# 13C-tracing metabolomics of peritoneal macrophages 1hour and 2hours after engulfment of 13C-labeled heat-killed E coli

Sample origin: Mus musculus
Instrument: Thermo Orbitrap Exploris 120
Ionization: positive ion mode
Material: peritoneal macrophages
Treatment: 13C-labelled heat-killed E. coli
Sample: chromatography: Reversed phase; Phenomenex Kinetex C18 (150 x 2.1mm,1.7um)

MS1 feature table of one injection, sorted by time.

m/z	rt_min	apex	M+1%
691.661	1.80	1.0e5	113
76.039	1.80	8.8e4	-
291.195	1.80	8.6e4	-
154.967	1.80	8.5e4	-
183.988	1.80	8.2e4	-
99.014	1.81	4.5e5	-
90.008	1.81	2.3e5	-
100.076	1.81	2.1e5	-
169.122	1.81	1.6e5	-
111.969	1.81	1.2e5	-
218.211	1.81	1.2e5	-
377.746	1.81	1.0e5	-
385.220	1.81	3.2e5	-
363.238	1.81	2.8e5	-
159.969	1.81	2.6e5	-
167.013	1.81	1.7e5	-
126.972	1.81	1.2e5	-
90.007	1.81	8.3e4	-
119.536	1.81	6.7e4	-
166.991	1.81	6.0e4	-
125.530	1.81	5.9e4	-
167.999	1.82	1.4e5	-
257.168	1.82	1.1e5	-
180.990	1.82	1.1e5	-
191.164	1.82	7.9e4	-
353.117	1.82	9.8e5	16
172.133	1.82	2.0e5	-
194.115	1.82	1.8e5	-
112.520	1.82	1.8e5	-
68.994	1.82	1.7e5	-
202.159	1.82	1.2e5	-
331.205	1.82	9.5e4	-
243.280	1.82	6.8e4	-
309.127	1.83	4.3e5	20
131.974	1.83	3.3e5	-
185.154	1.83	1.5e5	-
169.086	1.83	7.4e4	-
241.180	1.83	8.2e4	-
94.546	1.83	7.1e4	-
115.075	1.84	7.8e5	10
94.045	1.84	4.3e5	-
223.180	1.84	1.9e5	-
77.999	1.84	1.8e5	-
332.243	1.84	8.7e4	-
95.044	1.84	7.4e4	-
419.264	1.84	7.1e4	-
125.964	1.84	7.1e4	-
140.951	1.84	6.5e4	-
141.959	1.84	7.0e5	-
112.519	1.84	2.1e5	-
273.167	1.84	2.0e5	-
251.185	1.84	1.4e5	-
281.172	1.84	6.3e4	-
116.053	1.84	5.4e4	-
172.956	1.84	4.6e5	-
122.547	1.84	1.6e5	-
137.133	1.84	1.5e5	-
97.065	1.84	1.0e5	-
519.138	1.84	6.9e4	-
284.058	1.84	6.4e4	-
110.522	1.85	9.5e5	-
88.509	1.85	2.1e5	-
178.991	1.85	1.8e5	-
117.960	1.85	1.6e5	-
152.995	1.85	1.1e5	-
235.094	1.85	1.0e5	-
441.246	1.85	4.8e5	23
218.121	1.85	4.6e5	-
195.993	1.85	3.2e5	-
90.009	1.85	2.1e5	-
217.180	1.85	2.1e5	-
128.107	1.85	6.3e4	-
109.524	1.85	6.0e4	-
114.074	1.86	6.9e5	7
115.964	1.86	3.9e5	-
110.521	1.86	2.5e5	-
303.058	1.86	1.8e5	-
401.253	1.86	1.7e5	23
174.953	1.86	1.4e5	-
198.149	1.86	8.0e4	-
200.996	1.86	8.0e4	-
269.136	1.86	6.9e4	-
216.159	1.86	6.8e4	-
271.115	1.86	6.7e4	-
445.277	1.86	6.6e4	-
291.196	1.86	1.3e5	-
423.295	1.86	8.0e4	-
405.285	1.86	6.6e4	-
202.126	1.86	6.2e4	-
464.322	1.86	6.1e4	-
167.107	1.86	6.1e4	-
433.735	1.86	5.7e4	-
109.023	1.87	6.5e5	-
100.510	1.87	6.4e5	-
188.201	1.87	5.9e5	8
239.162	1.87	2.0e5	-
238.090	1.87	1.6e5	-
309.206	1.87	8.4e4	-
448.291	1.87	6.4e4	-
339.142	1.87	5.5e4	-
199.169	1.87	5.3e5	10
113.017	1.87	4.4e5	-
246.243	1.87	3.8e5	15
118.528	1.87	2.6e5	-
300.290	1.87	1.5e5	-
184.485	1.87	1.2e5	-
187.133	1.87	1.0e5	-
155.994	1.87	9.0e4	-
186.149	1.87	7.2e4	-
297.055	1.87	5.6e4	-
345.227	1.88	3.5e5	-
119.014	1.88	2.4e5	-
359.107	1.88	8.4e4	-
156.991	1.88	5.6e5	-
98.014	1.88	1.5e5	-
120.026	1.88	8.4e4	-
119.528	1.88	7.3e4	-
252.973	1.88	5.6e4	-
184.986	1.89	7.7e5	-
145.122	1.89	4.4e5	10
158.986	1.89	2.1e5	-
337.125	1.89	1.1e5	-
346.009	1.89	6.1e4	-
285.066	1.89	5.6e4	-
185.115	1.89	9.5e5	7
163.133	1.89	5.0e5	7
139.988	1.89	4.5e5	-
111.519	1.89	2.8e5	-
110.519	1.89	1.7e5	-
107.071	1.89	1.0e5	-
309.227	1.89	8.5e4	-
331.209	1.89	7.9e4	-
346.231	1.89	7.7e4	-
207.186	1.89	7.1e4	-
283.188	1.89	6.1e4	-
186.981	1.89	3.0e5	-
212.165	1.89	1.7e5	-
230.175	1.89	1.1e5	-
252.157	1.89	6.6e4	-
176.952	1.89	5.6e4	-
90.507	1.90	8.7e5	-
130.533	1.90	2.7e5	-
339.285	1.90	2.2e5	-
302.305	1.90	1.7e5	-
207.159	1.90	1.3e5	-
114.017	1.90	1.2e5	-
390.285	1.90	1.2e5	-
229.141	1.90	1.0e5	-
165.983	1.90	1.0e5	-
482.361	1.90	5.3e4	-
367.209	1.90	5.9e5	24
327.217	1.90	4.2e5	20
91.505	1.90	2.6e5	-
371.240	1.90	1.2e5	-
140.996	1.90	9.7e4	-
313.237	1.90	8.8e4	-
331.248	1.90	8.5e4	-
279.019	1.90	7.1e4	-
172.206	1.90	6.1e4	-
790.559	1.90	6.0e4	-
251.162	1.90	5.9e4	-
143.959	1.90	5.8e4	-
207.018	1.91	2.4e5	-
174.957	1.91	1.9e5	-
411.304	1.91	7.1e4	-
786.449	1.91	5.5e4	-
232.137	1.91	8.0e5	12
111.522	1.91	7.2e5	-
349.258	1.91	2.0e5	19
130.522	1.91	1.9e5	-
141.983	1.91	1.8e5	-
183.078	1.91	1.1e5	-
268.063	1.91	8.9e4	-
183.138	1.91	6.5e4	-
133.530	1.91	6.4e4	-
233.078	1.91	6.3e4	-
112.520	1.92	2.8e5	-
213.185	1.92	1.3e5	-
353.145	1.92	7.6e4	-
182.962	1.92	5.8e4	-
160.043	1.92	1.1e5	-
216.196	1.92	8.6e4	-
176.071	1.92	8.6e4	-
357.088	1.92	6.8e4	-
113.017	1.93	4.6e5	-
109.522	1.93	2.4e5	-
335.106	1.93	2.1e5	-
222.146	1.93	1.0e5	-
219.195	1.93	9.0e4	-
111.023	1.93	7.9e4	-
110.023	1.93	7.5e4	-
200.237	1.93	1.3e5	-
200.164	1.93	1.3e5	-
209.013	1.93	1.1e5	-
413.247	1.93	8.3e4	-
269.211	1.93	6.9e4	-
295.151	1.93	6.0e4	-
226.180	1.93	7.8e5	13
244.191	1.93	6.5e5	14
266.173	1.93	3.3e5	17
386.290	1.93	6.3e4	-
271.274	1.94	2.6e5	16
186.131	1.94	1.8e5	-
290.269	1.94	1.2e5	-
175.169	1.94	1.1e5	-
318.300	1.94	1.0e5	-
367.173	1.94	6.3e4	-
389.251	1.94	6.3e4	-
181.122	1.94	5.6e4	-
135.081	1.94	5.5e4	-
131.534	1.94	9.7e5	-
405.285	1.94	8.8e5	20
132.531	1.94	4.0e5	-
199.130	1.94	1.3e5	-
230.106	1.94	9.8e4	-
301.285	1.94	8.5e4	-
316.285	1.94	7.8e4	-
184.001	1.94	6.6e4	-
422.311	1.95	5.0e5	23
450.343	1.95	2.6e5	27
399.764	1.95	2.1e5	49
369.263	1.95	1.9e5	19
251.619	1.95	9.4e4	-
165.991	1.95	9.2e4	-
141.091	1.95	5.9e4	-
250.619	1.95	5.7e4	-
403.743	1.95	5.4e4	-
132.035	1.95	1.2e5	-
285.290	1.95	9.8e4	-
326.317	1.95	8.2e4	-
311.221	1.95	5.7e4	-
186.222	1.96	2.8e5	-
245.211	1.96	1.7e5	19
384.290	1.96	1.3e5	-
272.258	1.96	1.1e5	-
388.306	1.96	8.7e4	-
371.316	1.96	5.8e4	-
331.260	1.96	6.2e4	-
226.012	1.96	5.5e4	-
344.280	1.97	2.0e5	-
429.217	1.97	7.8e5	26
288.290	1.97	3.9e5	16
227.201	1.97	3.2e5	17
215.164	1.97	1.2e5	-
267.193	1.97	1.0e5	-
525.375	1.97	6.8e4	-
240.232	1.97	6.3e4	-
173.154	1.97	5.7e4	-
304.285	1.97	5.6e4	-
343.295	1.98	8.1e5	22
214.180	1.98	3.6e5	16
365.278	1.98	3.2e5	21
236.162	1.98	2.8e5	-
244.264	1.98	1.8e5	-
400.764	1.98	1.8e5	53
89.008	1.98	1.0e5	-
354.932	1.98	9.7e4	-
432.764	1.98	6.7e4	61
179.143	1.98	6.1e4	-
280.263	1.98	5.4e4	-
298.274	1.98	1.8e5	-
99.081	1.98	1.2e5	-
197.154	1.98	1.1e5	-
227.164	1.98	9.2e4	-
249.162	1.98	1.6e5	-
414.321	1.98	8.1e4	-
415.194	1.98	6.2e4	-
442.338	1.98	6.2e4	-
383.204	1.98	5.4e4	-
230.248	1.99	5.3e5	15
163.112	1.99	4.5e5	12
524.371	1.99	2.3e5	-
249.221	1.99	5.5e4	-
370.295	1.99	1.2e5	-
235.114	1.99	9.1e4	-
428.194	1.99	8.0e4	-
441.246	1.99	5.7e4	-
299.110	2.00	4.2e5	13
375.212	2.00	1.9e5	13
277.128	2.00	1.8e5	-
322.186	2.00	1.4e5	-
369.225	2.00	9.4e4	-
683.471	2.00	6.3e4	-
426.171	2.00	6.2e4	-
234.114	2.00	6.0e4	-
411.189	2.00	5.5e4	-
387.274	2.00	1.1e6	22
313.237	2.00	1.1e6	19
340.231	2.00	4.1e5	25
326.215	2.00	2.6e5	-
216.141	2.00	2.4e5	14
443.241	2.00	1.9e5	-
376.306	2.00	1.9e5	-
213.600	2.00	1.5e5	-
369.263	2.00	1.4e5	-
277.216	2.00	1.4e5	-
348.274	2.00	1.2e5	-
327.141	2.00	1.2e5	-
155.143	2.00	1.1e5	-
185.117	2.00	9.1e4	-
214.601	2.00	7.9e4	-
369.204	2.00	7.5e4	-
350.217	2.00	7.4e4	-
385.167	2.00	6.6e4	-
426.194	2.00	6.0e4	-
812.544	2.01	3.6e5	-
450.343	2.01	3.0e5	30
155.107	2.01	1.0e5	-
318.300	2.01	8.5e4	-
195.138	2.01	7.9e4	-
241.216	2.01	7.1e4	-
401.761	2.01	6.6e4	65
286.274	2.01	5.8e4	-
302.305	2.01	4.9e5	-
324.301	2.01	1.3e5	-
788.544	2.01	1.1e5	-
136.022	2.01	9.0e4	-
270.279	2.01	6.8e4	-
214.253	2.02	7.3e4	-
272.258	2.02	9.9e5	16
69.070	2.02	2.1e5	-
294.240	2.02	2.0e5	-
340.357	2.02	1.4e5	-
283.263	2.02	1.0e5	-
385.183	2.02	8.9e4	-
526.293	2.02	6.4e4	-
270.316	2.02	1.7e5	-
836.544	2.02	1.5e5	-
143.143	2.02	1.2e5	-
211.169	2.02	7.2e4	-
762.528	2.02	7.1e4	-
399.361	2.02	7.0e4	-
446.327	2.02	5.5e4	-
250.178	2.03	9.1e5	14
416.337	2.03	3.3e5	30
813.548	2.03	1.6e5	-
261.110	2.03	1.3e5	-
337.235	2.03	6.9e4	-
372.311	2.03	1.1e6	24
386.358	2.03	1.0e5	-
450.322	2.03	7.8e4	-
273.254	2.03	6.9e4	-
99.014	2.03	6.5e4	-
316.321	2.04	1.1e5	-
140.068	2.04	1.0e5	-
837.548	2.04	8.2e4	-
294.939	2.04	5.7e4	-
223.169	2.04	5.5e4	-
425.215	2.04	2.2e5	-
481.310	2.04	2.1e5	31
191.164	2.04	1.7e5	-
351.214	2.04	1.1e5	-
374.326	2.04	8.5e4	-
101.071	2.05	3.4e5	-
223.064	2.05	1.9e5	-
397.325	2.05	1.8e5	-
112.087	2.05	1.5e5	-
155.129	2.05	7.7e4	-
409.162	2.05	9.5e5	22
387.180	2.05	4.7e5	24
404.207	2.05	3.6e5	26
502.293	2.05	3.5e5	-
442.353	2.05	2.4e5	31
425.136	2.05	1.5e5	-
616.177	2.05	1.1e5	-
495.325	2.05	6.8e4	-
834.599	2.05	6.6e4	-
398.327	2.06	4.7e5	23
272.128	2.06	3.8e5	17
301.075	2.06	3.0e5	20
153.127	2.06	8.5e4	-
472.342	2.06	7.7e4	-
266.284	2.06	6.0e4	-
302.305	2.06	5.2e5	21
151.075	2.06	2.7e5	-
342.373	2.06	2.3e5	21
203.201	2.06	2.0e5	-
185.190	2.06	7.9e4	-
177.164	2.06	6.5e4	-
789.547	2.06	6.1e4	-
277.216	2.07	2.1e5	-
376.306	2.07	2.1e5	-
375.212	2.07	1.8e5	-
192.138	2.07	1.5e5	-
398.842	2.07	1.4e5	-
185.154	2.07	1.4e5	-
369.204	2.07	1.4e5	-
210.185	2.07	1.1e5	-
530.324	2.07	9.6e4	40
185.117	2.07	8.5e4	-
348.274	2.07	7.6e4	-
211.132	2.07	7.5e4	-
385.167	2.07	7.2e4	-
703.510	2.07	7.0e4	63
225.185	2.07	7.0e4	-
470.309	2.07	6.3e4	-
387.168	2.07	6.2e4	-
213.600	2.07	6.2e4	-
411.188	2.07	5.6e4	-
260.168	2.07	8.2e5	13
